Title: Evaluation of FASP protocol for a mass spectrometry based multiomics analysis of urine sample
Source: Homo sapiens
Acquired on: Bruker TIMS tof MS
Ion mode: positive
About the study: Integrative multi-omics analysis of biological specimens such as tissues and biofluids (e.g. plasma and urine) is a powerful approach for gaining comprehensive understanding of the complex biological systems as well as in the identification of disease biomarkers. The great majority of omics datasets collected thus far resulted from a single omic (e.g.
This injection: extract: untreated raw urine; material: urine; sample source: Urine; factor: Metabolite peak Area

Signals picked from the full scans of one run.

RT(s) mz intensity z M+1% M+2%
312 726.822 6.2e3 2 81 -
312 436.120 3.1e3 1 25 -
312 266.065 2.9e3 - - -
312 439.128 1.9e3 - - -
313 292.098 6.7e3 - - -
313 166.047 4.6e3 - - -
313 291.094 3.6e3 - - -
313 230.135 2.2e3 - - -
313 496.185 2.1e3 - - -
313 70.064 9.7e3 - - -
313 55.028 7.7e3 - - -
313 314.080 5.8e3 1 11 -
313 116.068 5.1e3 - - -
313 336.114 4.1e3 1 17 -
313 360.123 3.6e3 - - -
313 267.120 2.8e3 - - -
313 127.048 2.4e3 - - -
313 281.103 2.3e3 - - -
313 82.039 2.2e3 - - -
313 423.154 2.2e3 1 35 -
313 389.149 2.2e3 - - -
313 402.137 2.1e3 - - -
313 80.048 2.0e3 - - -
313 264.086 2.0e3 - - -
313 329.165 1.9e3 - - -
313 244.116 1.8e3 - - -
313 248.055 1.8e3 - - -
314 165.063 9.6e3 - - -
314 382.130 6.4e3 1 34 -
314 266.146 4.6e3 - - -
314 267.073 4.4e3 1 20 -
314 342.077 4.1e3 - - -
314 86.095 4.1e3 - - -
314 140.032 3.7e3 - - -
314 271.071 2.6e3 - - -
314 313.079 2.5e3 - - -
314 213.084 2.5e3 - - -
314 197.053 2.1e3 - - -
314 414.173 2.1e3 - - -
314 356.165 9.6e3 1 22 -
314 317.202 6.5e3 1 17 -
314 378.133 6.3e3 1 18 -
314 148.037 3.6e3 - - -
314 462.135 3.4e3 - - -
314 364.058 2.7e3 1 28 -
314 394.120 2.0e3 - - -
315 302.192 5.9e3 1 23 -
315 418.126 5.3e3 1 17 -
315 316.062 2.3e3 - - -
315 344.092 1.8e3 - - -
315 200.052 3.3e3 - - -
315 384.134 2.5e3 - - -
315 286.135 2.2e3 - - -
316 438.180 6.3e3 1 27 -
316 169.094 5.8e3 - - -
316 237.083 3.5e3 - - -
316 272.120 2.9e3 - - -
316 195.110 2.7e3 - - -
316 233.089 1.9e3 - - -
316 507.258 1.7e3 - - -
317 174.088 8.9e3 - - -
317 279.093 3.8e3 - - -
317 283.070 3.1e3 - - -
317 220.058 5.3e3 - - -
317 356.092 4.6e3 1 23 -
317 328.218 3.4e3 1 29 -
317 125.021 2.6e3 - - -
317 369.123 2.3e3 1 26 -
317 357.208 2.3e3 - - -
317 182.042 2.2e3 - - -
317 69.032 1.9e3 - - -
318 253.113 5.6e3 1 18 -
318 447.107 3.3e3 1 28 -
318 197.089 2.6e3 - - -
318 492.176 2.5e3 - - -
318 315.186 2.2e3 - - -
318 443.128 1.9e3 - - -
318 231.130 6.5e3 - - -
318 412.158 3.9e3 1 33 -
318 268.161 2.8e3 - - -
318 257.109 2.7e3 - - -
319 318.186 9.3e3 1 16 -
319 718.825 2.2e3 2 59 -
320 112.049 7.4e3 - - -
320 126.089 2.8e3 - - -
320 71.048 2.7e3 - - -
320 460.090 2.2e3 - - -
320 571.191 1.9e3 - - -
320 232.581 7.7e3 - - -
320 84.080 5.5e3 - - -
320 221.089 5.5e3 1 16 -
320 144.099 2.9e3 - - -
320 308.081 2.7e3 - - -
320 490.130 2.5e3 - - -
320 213.120 2.4e3 - - -
320 226.067 1.9e3 - - -
320 320.201 1.9e3 - - -
320 488.155 1.9e3 - - -
321 261.140 4.1e3 - - -
321 720.330 3.6e3 2 73 -
321 474.734 2.2e3 - - -
321 57.033 1.9e3 - - -
321 307.089 1.7e3 - - -
321 348.123 8.6e3 1 16 15
321 283.123 2.2e3 - - -
321 472.174 2.1e3 1 48 -
321 319.124 2.1e3 1 28 -
321 366.171 1.8e3 - - -
322 274.161 7.8e3 1 17 -
322 223.104 5.8e3 - - -
322 371.223 1.9e3 - - -
322 300.046 1.8e3 - - -
322 334.181 6.6e3 1 24 9
322 330.077 6.2e3 - - -
322 243.051 4.2e3 - - -
322 391.127 1.8e3 1 35 -
323 143.031 7.9e3 1 13 -
323 311.119 6.3e3 - - -
323 226.104 4.5e3 - - -
323 314.155 3.8e3 - - -
323 179.053 2.7e3 - - -
323 241.114 2.5e3 - - -
323 359.092 2.4e3 - - -
323 164.035 2.0e3 - - -
324 319.061 8.5e3 1 19 -
324 341.042 4.4e3 - - -
324 278.065 3.1e3 - - -
324 164.068 2.1e3 - - -
324 298.081 2.0e3 - - -
324 136.037 2.0e3 - - -
324 265.070 2.0e3 - - -
324 154.047 9.1e3 1 9 -
324 113.058 3.1e3 - - -
324 162.019 3.0e3 - - -
324 247.070 2.1e3 - - -
324 273.055 2.0e3 - - -
324 180.062 1.9e3 - - -
324 326.155 1.8e3 - - -
325 196.142 8.2e3 - - -
325 267.130 6.8e3 1 19 -
325 311.068 4.4e3 1 23 -
325 238.104 3.8e3 - - -
325 357.171 3.0e3 - - -
325 304.160 2.7e3 - - -
325 347.092 2.4e3 - - -
325 368.092 2.3e3 - - -
325 84.043 2.2e3 - - -
325 183.110 2.0e3 - - -
325 427.133 2.0e3 - - -
325 196.094 4.7e3 - - -
325 151.121 3.5e3 - - -
325 395.139 3.4e3 - - -
325 160.094 3.4e3 - - -
325 369.073 2.5e3 - - -
325 270.188 2.5e3 - - -
326 249.081 6.8e3 - - -
326 326.082 6.7e3 1 13 -
326 304.146 5.0e3 1 20 -
326 209.089 5.0e3 1 21 -
326 182.077 4.6e3 - - -
326 207.110 2.8e3 - - -
326 217.101 2.0e3 - - -
326 100.074 1.9e3 - - -
326 303.140 1.8e3 - - -
326 386.139 6.0e3 1 20 -
326 316.171 5.6e3 1 21 -
326 116.069 5.5e3 - - -
326 409.202 5.5e3 1 24 -
326 178.086 5.3e3 - - -
326 436.222 3.9e3 1 33 -
326 210.109 3.8e3 - - -
326 609.769 3.6e3 2 56 -
326 453.191 3.0e3 1 40 -
326 242.662 2.7e3 - - -
326 114.053 2.3e3 - - -
326 236.013 1.9e3 - - -
326 361.064 1.8e3 - - -
327 214.031 6.2e3 - - -
327 307.160 6.1e3 - - -
327 393.163 5.9e3 1 22 -
327 132.063 4.9e3 - - -
327 200.069 3.4e3 - - -
327 292.080 3.2e3 - - -
327 247.106 2.4e3 - - -
327 260.055 2.0e3 - - -
327 196.021 1.9e3 - - -
327 57.044 1.8e3 - - -
328 623.243 5.0e3 1 29 -
328 263.099 4.5e3 - - -
328 334.107 4.0e3 1 20 -
328 432.163 3.8e3 1 26 -
328 474.183 2.8e3 - - -
328 169.069 2.5e3 - - -
328 171.008 1.9e3 - - -
328 538.217 1.8e3 - - -
328 322.127 6.5e3 1 17 -
328 171.062 5.6e3 - - -
328 559.209 2.9e3 - - -
328 314.086 2.7e3 - - -
328 79.053 2.7e3 - - -
328 657.268 1.9e3 2 55 -
329 139.000 5.6e3 - - -
329 332.165 5.4e3 1 26 -
329 168.026 4.5e3 - - -
329 153.052 4.0e3 - - -
329 445.175 3.2e3 - - -
329 107.047 3.1e3 - - -
329 225.084 2.8e3 - - -
329 707.313 2.8e3 2 111 -
329 326.104 4.7e3 - - -
329 707.564 4.5e3 2 52 -
329 426.143 1.9e3 - - -
329 83.048 1.9e3 - - -
329 356.128 1.8e3 - - -
330 242.096 6.6e3 1 15 -
330 361.166 5.1e3 - - -
330 305.082 4.1e3 1 20 -
330 90.053 4.0e3 - - -
330 184.094 3.1e3 - - -
330 226.104 2.9e3 - - -
331 61.039 6.7e3 - - -
331 202.104 5.8e3 - - -
331 220.093 3.8e3 - - -
331 362.102 2.4e3 - - -
331 327.063 9.8e3 1 18 -
331 196.141 8.7e3 - - -
331 367.058 8.2e3 1 17 -
331 129.052 7.5e3 - - -
331 282.140 6.4e3 - - -
331 169.047 4.6e3 - - -
331 389.150 4.0e3 - - -
331 298.092 2.9e3 - - -
331 306.162 2.7e3 - - -
331 285.130 2.5e3 - - -
331 280.161 1.8e3 - - -
332 314.155 5.7e3 - - -
332 215.136 4.8e3 - - -
332 339.088 3.6e3 - - -
332 379.080 3.0e3 - - -
332 517.179 2.4e3 1 41 -
332 393.199 2.2e3 1 21 -
332 493.222 1.9e3 - - -
332 692.362 1.8e3 1 37 -
332 286.134 3.6e3 - - -
332 388.117 2.5e3 - - -
332 283.071 2.2e3 - - -
332 390.133 1.8e3 - - -
332 230.116 1.8e3 - - -
333 216.083 6.5e3 - - -
333 318.161 4.0e3 1 20 -
333 230.098 2.1e3 - - -
333 410.100 1.9e3 - - -
334 198.073 8.8e3 1 12 -
334 170.077 5.7e3 - - -
334 224.125 4.7e3 - - -
334 235.076 4.5e3 - - -
334 261.120 4.5e3 1 24 -
334 55.017 2.9e3 - - -
334 186.089 2.7e3 - - -
334 319.130 2.7e3 - - -
334 437.204 2.1e3 - - -
334 250.067 2.0e3 - - -
334 347.092 2.0e3 - - -
334 213.095 7.7e3 - - -
334 234.093 6.7e3 - - -
334 243.130 5.1e3 - - -
334 245.059 4.9e3 1 21 -
334 437.149 4.7e3 1 29 -
334 248.110 4.5e3 - - -
334 272.121 4.5e3 1 19 -
334 310.171 4.1e3 - - -
334 203.114 3.0e3 - - -
334 150.075 2.9e3 - - -
334 363.035 2.8e3 - - -
334 292.150 2.7e3 - - -
334 334.102 2.6e3 - - -
334 361.112 2.5e3 - - -
334 267.093 2.4e3 - - -
334 440.149 2.1e3 - - -
334 137.080 2.1e3 - - -
334 746.186 2.0e3 1 45 -
335 376.165 7.1e3 1 22 -
335 315.186 6.3e3 1 20 -
335 67.028 6.2e3 - - -
335 124.037 4.8e3 - - -
335 42.033 4.2e3 - - -
335 69.044 3.3e3 - - -
335 152.032 3.1e3 - - -
335 434.137 2.3e3 1 45 -
335 53.013 2.2e3 - - -
335 278.101 2.1e3 - - -
335 210.157 2.0e3 - - -
335 459.100 3.6e3 1 29 -
335 83.059 3.2e3 - - -
335 224.099 2.7e3 - - -
335 230.045 2.4e3 - - -
335 368.092 2.3e3 - - -
335 231.167 2.3e3 - - -
335 171.045 2.3e3 - - -
335 263.135 1.8e3 - - -
336 163.059 5.2e3 - - -
336 285.123 4.4e3 - - -
336 236.088 3.8e3 - - -
336 269.146 2.9e3 - - -
336 244.150 2.7e3 - - -
336 283.162 2.5e3 - - -
336 56.049 2.2e3 - - -
336 283.114 2.2e3 - - -
336 333.110 2.2e3 - - -
336 368.223 9.7e3 1 20 -
336 229.151 9.5e3 1 12 -
336 263.098 8.5e3 1 18 -
336 192.099 6.5e3 1 12 -
336 208.130 6.2e3 - - -
336 147.074 5.7e3 - - -
336 551.226 5.7e3 1 34 -
336 370.108 4.7e3 1 25 -
336 110.069 4.3e3 - - -
336 235.104 4.0e3 - - -
336 290.156 3.3e3 - - -
336 412.152 3.1e3 1 28 -
336 318.114 2.3e3 - - -
336 118.063 1.8e3 - - -
337 314.087 6.7e3 1 16 -
337 129.064 6.4e3 - - -
337 165.136 5.6e3 - - -
337 84.080 5.4e3 - - -
337 236.088 3.8e3 - - -
337 107.047 3.5e3 - - -
337 195.110 3.2e3 - - -
337 423.192 3.0e3 - - -
337 158.094 2.9e3 - - -
337 82.064 2.7e3 - - -
337 377.023 2.6e3 - - -
337 177.100 2.5e3 - - -
337 62.059 2.5e3 - - -
337 583.192 2.4e3 1 29 -
337 156.074 2.3e3 - - -
337 146.094 2.0e3 - - -
337 163.120 1.8e3 - - -
338 259.197 5.3e3 1 19 -
338 535.232 4.1e3 - - -
338 222.071 2.6e3 - - -
338 228.110 2.4e3 - - -
338 251.135 2.4e3 - - -
338 94.063 2.3e3 - - -
338 360.123 2.1e3 - - -
338 290.192 2.1e3 - - -
338 132.078 2.1e3 - - -
338 496.142 2.0e3 - - -
338 289.121 1.8e3 - - -
338 152.068 4.7e3 - - -
338 176.104 3.9e3 - - -
338 226.086 3.8e3 - - -
338 206.040 3.7e3 - - -
338 241.114 3.3e3 - - -
338 84.043 2.5e3 - - -
338 53.001 2.3e3 - - -
339 299.155 4.0e3 1 28 -
339 527.227 3.7e3 1 33 -
339 212.088 3.3e3 - - -
339 459.165 2.7e3 - - -
339 328.134 2.3e3 1 26 -
339 243.166 2.0e3 - - -
339 373.093 4.9e3 1 19 -
339 344.140 3.6e3 - - -
339 297.176 2.7e3 - - -
339 295.123 2.5e3 - - -
339 330.161 2.4e3 - - -
339 273.140 2.3e3 - - -
339 398.124 1.9e3 - - -
340 348.171 4.6e3 1 20 -
340 382.108 2.6e3 - - -
340 526.097 2.6e3 - - -
340 210.073 2.5e3 - - -
340 169.058 2.0e3 - - -
340 363.153 1.9e3 - - -
340 445.139 1.8e3 - - -
340 229.115 8.6e3 1 19 7
340 132.100 5.2e3 - - -
340 315.150 3.3e3 - - -
340 226.115 2.7e3 - - -
340 316.171 2.2e3 - - -
340 269.107 2.1e3 - - -
340 326.155 2.1e3 - - -
340 406.154 1.8e3 1 39 -
340 166.047 1.8e3 - - -
341 70.028 5.7e3 - - -
341 292.117 5.1e3 1 17 -
341 311.156 5.1e3 - - -
341 356.092 5.0e3 - - -
341 294.097 3.4e3 - - -
341 69.032 3.3e3 - - -
341 354.077 3.2e3 - - -
341 272.120 2.9e3 - - -
341 127.092 2.5e3 - - -
341 225.120 2.4e3 - - -
341 605.210 2.4e3 - - -
341 391.226 2.3e3 - - -
342 540.113 6.4e3 1 27 12
